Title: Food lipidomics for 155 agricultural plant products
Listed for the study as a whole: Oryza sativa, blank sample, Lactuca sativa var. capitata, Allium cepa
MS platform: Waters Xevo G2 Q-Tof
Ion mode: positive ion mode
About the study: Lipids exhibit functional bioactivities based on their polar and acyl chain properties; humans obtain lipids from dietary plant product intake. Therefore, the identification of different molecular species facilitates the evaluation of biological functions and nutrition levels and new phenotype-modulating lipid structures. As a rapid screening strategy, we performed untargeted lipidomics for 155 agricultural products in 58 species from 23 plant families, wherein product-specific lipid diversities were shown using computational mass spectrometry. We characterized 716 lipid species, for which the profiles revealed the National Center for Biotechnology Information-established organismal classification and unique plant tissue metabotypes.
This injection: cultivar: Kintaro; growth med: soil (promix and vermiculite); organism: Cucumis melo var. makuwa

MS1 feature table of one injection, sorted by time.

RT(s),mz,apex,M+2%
383,650.625,5.4e2,-
385,739.476,1.3e3,-
385,1056.805,6.1e2,-
385,461.364,5.0e2,-
385,886.765,3.5e2,-
386,749.606,6.4e2,-
386,190.958,6.2e2,-
386,783.567,6.0e2,-
386,522.496,5.1e2,-
387,535.429,1.2e3,-
387,712.504,5.7e2,-
387,700.592,4.9e2,-
387,787.608,4.8e2,-
387,1029.755,4.3e2,-
387,778.512,3.4e2,-
388,556.452,5.5e2,-
388,171.147,5.3e2,-
388,798.626,5.2e2,-
388,125.107,4.7e2,-
388,524.507,4.0e2,-
388,846.720,1.2e3,-
388,882.700,8.2e2,-
388,582.433,4.5e2,-
388,755.354,4.0e2,-
389,820.720,6.7e2,-
389,151.123,6.2e2,-
389,896.702,5.9e2,-
389,183.149,5.4e2,-
390,780.550,1.2e3,-
390,536.437,8.2e2,-
390,462.858,6.2e2,-
390,538.518,5.5e2,-
390,685.610,4.4e2,-
390,875.569,3.7e2,-
391,858.720,1.6e3,-
391,868.679,1.6e3,-
391,686.623,4.0e2,-
392,780.625,1.2e3,-
392,690.504,1.2e3,-
392,414.301,4.6e2,-
392,137.107,4.0e2,-
392,860.702,3.5e2,-
393,830.706,1.4e3,-
393,581.432,1.0e3,-
393,782.565,8.7e2,-
393,747.601,6.6e2,-
393,907.532,5.3e2,-
393,766.619,4.6e2,-
393,842.678,4.0e2,-
393,427.378,3.7e2,-
394,878.659,8.9e2,-
394,129.103,6.0e2,-
394,871.709,5.8e2,-
394,823.679,5.3e2,-
394,816.697,5.1e2,-
394,908.520,4.6e2,-
394,906.808,3.7e2,-
395,781.640,8.3e2,-
395,1436.945,6.5e2,-
395,765.626,5.8e2,-
395,823.665,5.8e2,-
395,1466.919,5.6e2,-
395,785.562,4.7e2,-
395,874.570,8.3e2,-
395,903.546,7.1e2,-
395,1437.971,6.1e2,-
395,392.285,5.8e2,-
395,716.524,5.6e2,-
397,517.500,1.1e3,-
397,895.549,1.0e3,-
397,783.565,7.5e2,-
397,884.724,6.6e2,-
397,824.687,5.3e2,-
397,581.484,4.4e2,-
397,826.607,3.9e2,-
397,1468.915,3.6e2,-
397,594.576,1.2e3,-
397,783.654,1.2e3,-
397,872.724,7.8e2,-
397,726.691,5.0e2,-
397,1443.910,5.0e2,-
397,892.545,3.7e2,-
398,1446.938,6.3e2,-
398,1461.977,6.0e2,-
398,786.609,5.4e2,-
398,522.491,3.7e2,-
398,784.661,1.1e3,-
398,883.541,8.2e2,-
398,1000.810,6.2e2,-
398,155.116,6.1e2,-
398,554.535,4.6e2,-
398,1467.923,4.3e2,-
398,671.458,3.8e2,-
398,747.616,3.8e2,-
398,885.742,3.6e2,-
399,757.562,8.8e2,-
399,717.448,6.5e2,-
399,689.501,5.4e2,-
399,885.562,3.8e2,-
399,1076.827,3.6e2,-
399,902.771,3.4e2,-
400,908.508,4.9e2,-
400,568.426,4.1e2,-
401,190.955,6.1e2,-
401,714.519,5.4e2,-
401,782.551,8.8e2,-
401,749.618,8.1e2,-
401,715.489,5.6e2,-
401,779.533,4.9e2,-
401,874.579,4.7e2,-
401,713.489,4.3e2,-
401,882.665,4.1e2,-
402,708.681,9.3e2,-
402,188.958,8.2e2,-
402,892.530,7.0e2,-
402,1026.815,6.9e2,-
402,167.034,4.5e2,-
402,738.689,1.2e3,-
402,846.692,1.0e3,-
403,846.706,8.5e2,-
403,567.409,3.6e2,-
403,581.566,3.6e2,-
403,580.568,1.0e3,-
403,784.574,8.9e2,-
403,427.378,7.2e2,-
403,1460.961,4.9e2,-
403,909.520,3.9e2,-
403,892.557,3.6e2,-
403,595.498,3.6e2,-
404,929.616,6.5e2,-
404,884.726,6.0e2,-
405,882.695,1.5e3,30
405,392.290,5.0e2,-
405,892.510,4.9e2,-
405,569.436,4.6e2,-
405,930.606,4.0e2,-
405,910.719,3.6e2,-
405,594.580,1.6e3,-
405,893.526,1.6e3,-
405,851.596,9.6e2,-
405,882.674,9.6e2,-
405,111.092,8.7e2,-
405,183.148,6.1e2,-
405,566.555,4.7e2,-
405,158.155,4.4e2,-
405,156.141,4.1e2,-
406,871.697,1.3e3,-
406,762.689,1.0e3,-
406,712.482,8.5e2,-
406,725.603,5.2e2,-
406,557.495,4.5e2,-
406,593.570,3.9e2,-
407,713.492,6.6e2,-
407,750.640,6.3e2,-
407,760.578,4.7e2,-
407,786.607,4.6e2,-
407,723.661,3.5e2,-
407,714.503,7.5e2,-
407,1462.935,6.6e2,-
407,581.480,4.3e2,-
407,199.170,3.9e2,-
407,565.550,3.9e2,-
407,476.871,3.3e2,-
408,670.629,1.0e3,-
408,885.549,9.1e2,-
408,710.484,6.6e2,-
408,763.706,6.5e2,-
408,884.683,4.7e2,-
408,582.587,3.7e2,-
408,780.560,7.9e2,-
408,872.685,7.3e2,-
408,1438.975,7.1e2,-
408,785.568,5.3e2,-
408,886.736,4.1e2,-
409,593.469,6.0e2,-
409,595.574,5.3e2,-
409,712.491,9.7e2,-
409,1052.839,8.2e2,-
409,862.693,6.5e2,-
409,595.478,5.5e2,-
409,717.549,5.3e2,-
409,708.643,5.2e2,-
410,170.130,1.2e3,-
410,809.557,8.2e2,-
410,183.151,7.1e2,-
410,759.578,6.2e2,-
410,670.611,5.9e2,-
410,857.531,3.8e2,-
411,535.423,1.5e3,-
411,871.687,8.4e2,-
411,782.563,7.0e2,-
411,710.470,6.8e2,-
411,581.463,6.2e2,-
411,683.647,5.4e2,-
411,766.658,5.3e2,-
411,855.526,5.0e2,-
411,551.417,4.7e2,-
411,910.722,3.9e2,-
411,1462.968,1.1e3,-
411,594.573,9.2e2,-
411,730.675,9.1e2,-
411,898.732,6.1e2,-
411,1438.951,5.6e2,-
411,857.516,4.7e2,-
411,874.578,4.3e2,-
411,1463.929,3.9e2,-
412,552.437,1.1e3,-
412,910.248,1.1e3,-
412,111.094,9.2e2,-
412,595.489,9.1e2,-
412,780.534,7.1e2,-
412,139.123,4.6e2,-
412,1440.984,4.4e2,-
412,1469.963,4.1e2,-
413,573.475,6.3e2,-
413,338.344,3.7e2,-
413,750.612,7.5e2,-
413,1467.013,6.8e2,-
413,895.539,6.1e2,-
413,1447.946,5.5e2,64
413,1465.919,4.5e2,-
413,279.157,4.2e2,-
413,566.545,4.0e2,-
413,909.539,3.3e2,-
414,594.470,3.7e2,-
414,846.681,3.7e2,-
415,486.267,9.9e2,-
415,554.434,7.2e2,-
415,782.549,4.7e2,-
415,581.470,3.8e2,-
415,898.714,3.7e2,-
415,970.519,1.3e3,-
415,766.638,9.5e2,-
415,190.958,7.1e2,-
415,574.549,4.9e2,-
415,901.528,4.3e2,-
415,594.500,3.6e2,-
416,829.703,1.6e3,-
416,972.527,1.3e3,-
416,756.555,1.3e3,-
416,689.490,6.6e2,-
416,171.151,5.7e2,-
416,713.490,5.3e2,-
416,487.269,6.7e2,-
416,553.530,5.4e2,-
416,1447.975,4.9e2,-
417,485.771,8.4e2,-
417,710.468,7.5e2,-
417,580.446,6.6e2,-
417,971.516,4.5e2,-
418,1011.854,4.9e2,-
418,476.866,7.3e2,-
418,812.650,5.4e2,-
418,766.648,4.8e2,-
418,554.440,4.7e2,-
418,952.706,4.7e2,-
419,188.956,9.0e2,-
419,780.550,7.0e2,-
419,909.507,3.4e2,-
419,893.529,1.3e3,-
419,747.606,5.5e2,-
419,693.435,4.0e2,-
419,1466.004,7.4e2,-
419,896.702,5.5e2,-
419,713.632,4.2e2,-
419,689.478,3.4e2,-
420,549.520,1.6e3,-
420,149.024,8.7e2,-
420,922.695,5.3e2,-
420,907.510,3.9e2,-
420,847.286,1.4e3,-
420,550.531,6.5e2,-
420,781.557,6.5e2,-
420,757.543,5.6e2,-
420,568.416,5.3e2,-
420,128.110,4.6e2,-
420,207.159,4.4e2,-
420,671.461,3.9e2,-
420,887.758,3.5e2,-
420,917.744,3.4e2,-
420,782.576,1.0e3,-
420,712.502,6.4e2,-
420,758.548,6.0e2,-
420,392.286,5.9e2,-
420,139.125,5.4e2,-
420,554.451,3.7e2,-
420,712.631,3.6e2,-
420,885.554,3.4e2,-
421,1464.986,9.2e2,-
421,1010.849,8.7e2,-
421,886.728,7.4e2,-
421,906.686,6.4e2,-
421,714.508,4.9e2,-
421,759.582,4.8e2,-
421,715.515,4.4e2,-
421,691.505,3.4e2,-
421,876.702,8.0e2,-
421,167.037,3.4e2,-
421,756.699,4.4e2,-
421,1447.958,3.7e2,-
421,594.560,3.5e2,-
421,338.348,3.4e2,-
421,846.284,1.1e3,-
421,690.508,1.0e3,-
421,892.532,8.0e2,-
421,581.465,7.9e2,-
421,877.713,7.2e2,-
421,897.721,4.1e2,-
421,158.154,3.6e2,-
422,894.564,8.5e2,-
422,1415.981,5.2e2,-
422,566.545,4.7e2,-
422,786.582,4.1e2,-
422,1445.933,3.4e2,-
422,170.129,1.6e3,-
422,1465.981,8.0e2,-
422,689.503,7.8e2,-
422,691.486,6.9e2,-
422,171.153,5.4e2,-
422,725.668,5.0e2,-
422,765.710,4.0e2,-
422,552.425,7.2e2,-
422,427.374,6.7e2,-
422,759.564,5.2e2,-
422,850.280,5.0e2,-
422,908.513,4.4e2,-
422,564.537,4.3e2,-
422,599.480,3.7e2,-
422,893.537,1.5e3,-
422,654.649,1.3e3,-
422,756.548,1.2e3,-
422,764.721,1.0e3,-
422,596.486,6.8e2,-
422,151.123,4.9e2,-
422,736.665,4.7e2,-
422,779.538,4.0e2,-
422,279.162,3.7e2,-
422,554.435,3.6e2,-
422,573.484,3.6e2,-
423,715.654,1.0e3,-
423,764.700,8.8e2,-
423,714.500,6.5e2,-
423,886.727,6.4e2,-
423,782.564,6.3e2,-
423,846.702,4.3e2,-
423,551.430,3.8e2,-
423,128.107,1.0e3,-
423,792.607,7.8e2,-
423,149.020,7.7e2,-
423,711.476,4.3e2,-
423,1010.860,4.1e2,-
424,1468.016,7.8e2,-
424,793.601,5.8e2,-
424,756.584,5.0e2,-
424,780.647,3.8e2,-
424,149.026,7.1e2,-
424,769.659,6.4e2,-
424,1440.982,6.3e2,-
424,207.162,3.5e2,-
425,894.529,9.4e2,-
425,925.731,4.4e2,-
426,941.646,1.4e3,-
426,864.705,1.4e3,-
426,786.596,4.3e2,-
426,808.693,4.1e2,-
426,156.139,3.5e2,-
427,564.543,1.1e3,-
427,827.676,8.1e2,-
427,142.122,5.2e2,-
427,713.481,3.9e2,-
427,695.453,3.6e2,-
428,882.696,1.3e3,-
428,907.526,4.9e2,-
428,711.470,4.4e2,-
428,869.725,3.5e2,-
431,789.462,1.5e3,-
431,769.679,1.3e3,-
431,712.498,8.7e2,-
431,905.733,8.0e2,-
431,782.570,5.7e2,-
431,710.460,5.4e2,-
431,966.804,5.1e2,-
431,892.540,4.5e2,-
432,911.656,9.2e2,-
432,1467.993,7.3e2,-
432,1020.827,7.1e2,-
432,716.518,5.8e2,-
432,924.756,5.1e2,-
432,691.508,4.0e2,-
432,392.285,3.9e2,-
432,759.584,3.4e2,-
434,960.777,1.7e3,-
434,580.563,1.6e3,-
434,690.495,1.1e3,-
434,965.774,4.3e2,-
434,137.107,4.4e2,-
435,748.681,1.3e3,-
435,689.492,6.5e2,-
435,778.541,6.3e2,-
435,565.538,6.1e2,-
